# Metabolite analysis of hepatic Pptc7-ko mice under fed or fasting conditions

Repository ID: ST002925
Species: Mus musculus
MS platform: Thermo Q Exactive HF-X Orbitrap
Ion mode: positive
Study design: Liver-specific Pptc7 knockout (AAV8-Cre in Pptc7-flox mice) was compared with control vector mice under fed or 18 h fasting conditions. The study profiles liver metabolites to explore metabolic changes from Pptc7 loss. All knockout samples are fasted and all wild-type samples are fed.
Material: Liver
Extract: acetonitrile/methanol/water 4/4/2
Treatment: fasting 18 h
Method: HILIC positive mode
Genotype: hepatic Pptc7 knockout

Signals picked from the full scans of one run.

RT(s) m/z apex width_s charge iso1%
97 248.1852 2.8e5 10 - -
99 681.4823 1.3e6 58 1 24
99 709.5140 8.1e5 41 1 29
99 666.4624 4.3e5 54 - -
99 309.8694 3.2e5 16 - -
100 243.1826 2.7e6 6 2 33
100 485.3579 2.3e6 5 1 29
101 531.3091 6.6e5 16 - -
101 344.3153 6.4e5 8 - -
101 270.1673 2.9e5 6 - -
102 536.2646 4.4e5 23 - -
102 84.0642 3.5e5 319 - -
102 140.0817 3.4e5 14 - -
105 148.0966 1.7e6 11 - -
105 130.0862 1.8e6 9 - -
105 384.7713 1.4e6 5 2 45
105 256.8500 6.6e5 5 3 51
105 245.2220 5.1e5 12 - -
106 146.9801 8.0e5 56 - -
107 182.0843 2.3e6 8 1 7
107 434.7794 3.5e5 11 2 55
108 120.0656 1.8e6 7 - -
108 142.1225 6.0e5 46 - -
108 79.9902 2.5e6 54 - -
108 99.0556 7.9e5 69 - -
108 88.0761 7.1e5 73 - -
108 98.0716 6.0e5 2 - -
108 183.0683 4.2e5 20 - -
108 125.0903 3.3e5 28 - -
109 114.0663 2.5e6 55 1 5
109 188.0737 3.2e5 25 - -
110 205.0502 3.6e5 13 - -
111 796.5255 5.1e5 10 - -
112 165.1133 5.5e5 145 - -
113 90.0554 2.3e6 7 - -
114 104.9925 2.1e6 3 - -
114 88.0759 1.4e6 3 - -
114 135.0844 4.4e5 10 - -
114 797.5296 2.6e5 11 - -
115 173.0668 5.5e5 20 - -
116 104.9925 2.1e6 2 - -
116 88.0758 1.3e6 9 - -
116 74.0606 4.8e5 12 - -
116 206.0657 3.3e5 59 - -
116 567.4107 3.2e5 9 - -
116 96.0447 2.7e5 93 - -
116 514.2828 2.6e5 46 - -
116 480.2771 3.5e6 29 1 25
116 156.1380 1.8e6 12 - -
116 98.0716 9.9e5 2 - -
116 444.3826 8.0e5 7 1 31
116 190.1437 7.2e5 12 - -
116 132.1018 3.2e5 26 - -
116 554.2544 3.1e5 21 - -
117 538.2803 1.8e6 54 1 35
117 533.3249 1.7e6 27 1 29
117 498.2876 1.4e6 19 1 34
117 462.2663 1.4e6 36 1 30
117 98.0967 9.5e5 12 1 11
117 516.2983 8.1e5 36 - -
117 560.2621 6.3e5 51 - -
117 136.1645 3.6e5 12 - -
118 116.1071 6.9e5 15 - -
118 268.3884 3.5e5 9 - -
118 130.0498 2.7e5 7 - -
119 246.1518 2.2e6 17 1 16
119 104.9925 1.9e6 9 - -
119 177.0879 9.4e5 22 - -
119 102.0552 4.5e5 19 - -
119 146.1173 4.4e5 10 - -
119 813.5464 3.8e5 25 - -
119 887.5622 3.5e5 18 - -
119 147.0762 3.1e6 9 1 6
119 212.0582 2.5e6 11 1 5
119 192.8125 5.4e5 3 - -
119 134.1174 4.8e5 13 - -
119 234.0404 4.4e5 9 - -
119 517.3017 2.8e5 19 - -
120 477.3033 1.3e6 9 1 15
120 191.5093 5.6e5 3 - -
120 230.1396 4.1e5 169 - -
121 98.0716 7.3e5 3 - -
121 344.3153 4.4e5 6 - -
121 129.0658 4.4e5 9 - -
121 341.2216 3.8e5 7 1 30
121 219.1336 3.2e5 10 - -
124 137.0586 1.4e6 20 - -
124 550.2653 1.9e6 15 1 32
124 430.3672 1.7e6 12 1 30
124 128.1069 7.6e5 64 - -
124 210.0870 3.6e5 47 - -
124 583.3231 3.1e5 38 - -
124 771.5644 2.7e5 25 - -
126 485.3578 1.6e6 5 1 33
126 190.0532 3.6e5 15 - -
126 98.0716 4.2e5 6 - -
127 270.1228 6.6e5 7 - -
127 166.0972 4.4e5 21 - -
128 356.3516 3.0e6 7 1 22
128 233.0991 7.7e5 12 - -
128 585.3737 2.9e5 11 - -
129 358.3674 1.4e6 8 1 24
129 176.0737 6.4e5 18 - -
129 293.1903 4.0e5 13 - -
129 139.9144 1.3e6 12 - -
130 79.9902 2.6e6 19 - -
130 71.0609 1.0e6 38 - -
131 139.0500 3.7e5 20 - -
131 354.3360 2.9e5 7 - -
131 362.3258 4.2e5 73 - -
133 86.0969 1.0e6 19 - -
134 723.4835 7.4e5 19 1 43
134 338.3411 6.4e5 23 - -
136 298.1621 3.4e5 5 - -
137 111.5193 4.8e5 12 - -
139 138.1275 1.3e6 24 - -
139 272.2943 4.8e5 121 - -
139 121.0721 4.4e5 12 - -
139 522.5966 4.1e5 13 1 43
142 81.0452 1.5e6 4 - -
142 98.0716 1.3e6 3 - -
142 113.0711 6.8e5 4 - -
142 726.4612 6.7e5 17 - -
142 437.1928 2.8e6 21 1 25
142 721.5057 1.7e6 17 1 50
142 332.3154 8.4e5 17 1 25
142 494.5652 6.8e5 11 1 35
142 454.1701 4.9e5 23 - -
142 374.3623 4.1e5 11 - -
142 443.3338 2.9e5 16 - -
143 244.2631 1.6e6 131 1 19
145 687.4412 5.2e5 20 - -
145 304.3108 3.3e5 8 - -
145 466.5340 3.3e5 11 - -
146 161.0918 1.7e6 20 1 7
146 138.1275 1.4e6 4 - -
146 144.0654 8.0e5 18 - -
146 272.1850 3.2e5 58 - -
147 130.1590 1.2e6 96 - -
147 99.0556 9.0e5 249 - -
147 98.0716 7.4e5 3 - -
147 139.0422 6.3e5 21 - -
147 290.2951 5.2e5 10 - -
147 309.1302 4.6e5 17 - -
147 291.2719 2.8e5 19 - -
148 304.2841 3.1e6 15 1 20
148 79.9902 2.2e6 15 - -
148 365.1776 3.6e5 7 - -
148 684.3134 3.0e5 26 - -
148 104.9925 2.8e6 4 - -
149 346.3309 1.1e6 11 1 23
149 805.3766 7.7e5 14 1 38
149 267.0320 4.3e5 4 - -
149 269.1818 4.3e5 12 - -
150 682.3072 2.8e6 26 1 39
150 269.1008 2.5e6 23 - -
150 498.2875 9.5e5 25 - -
150 266.0880 6.1e5 28 - -
150 933.5586 3.6e5 18 - -
150 561.2654 2.8e5 14 - -
151 104.9926 3.1e6 39 - -
151 268.3878 6.7e5 17 - -
151 341.2216 5.0e5 10 - -
151 271.1116 2.9e5 14 - -
151 576.2360 2.7e5 20 - -
152 267.8166 6.7e5 9 - -
153 932.5554 1.7e6 28 - -
153 560.2620 9.9e5 19 - -
153 813.5181 2.9e5 3 - -
154 290.2683 1.3e6 25 - -
154 516.2986 4.1e5 12 - -
154 808.4820 2.9e5 27 - -
155 538.2803 1.5e6 24 1 31
155 533.3249 1.0e6 27 1 34
155 936.7185 2.8e5 9 - -
155 937.7215 2.7e5 10 - -
155 480.2771 2.3e6 28 1 30
155 499.2907 3.2e5 22 - -
156 74.0970 9.8e5 54 - -
158 708.5106 1.2e6 29 - -
158 694.4948 8.0e5 24 1 44
158 251.0770 6.5e5 11 - -
158 166.0973 4.4e5 81 - -
158 273.0589 3.2e5 21 - -
158 433.2409 3.1e5 23 - -
159 319.3031 7.1e5 17 - -
159 208.0636 4.0e5 26 - -
162 163.1227 3.2e5 42 - -
162 293.1902 2.7e5 19 2 39
162 318.2997 3.5e6 16 - -
162 356.3516 2.4e6 12 1 24
162 798.5067 1.6e6 18 1 50
163 446.2529 3.9e5 24 - -
164 460.2684 5.7e5 30 - -
165 358.3674 1.4e6 11 1 27
165 268.1803 1.4e6 9 - -
166 550.2653 4.4e5 18 - -
168 107.9670 1.6e6 28 - -
168 148.9819 5.2e5 24 - -
169 123.0553 2.1e6 34 1 8
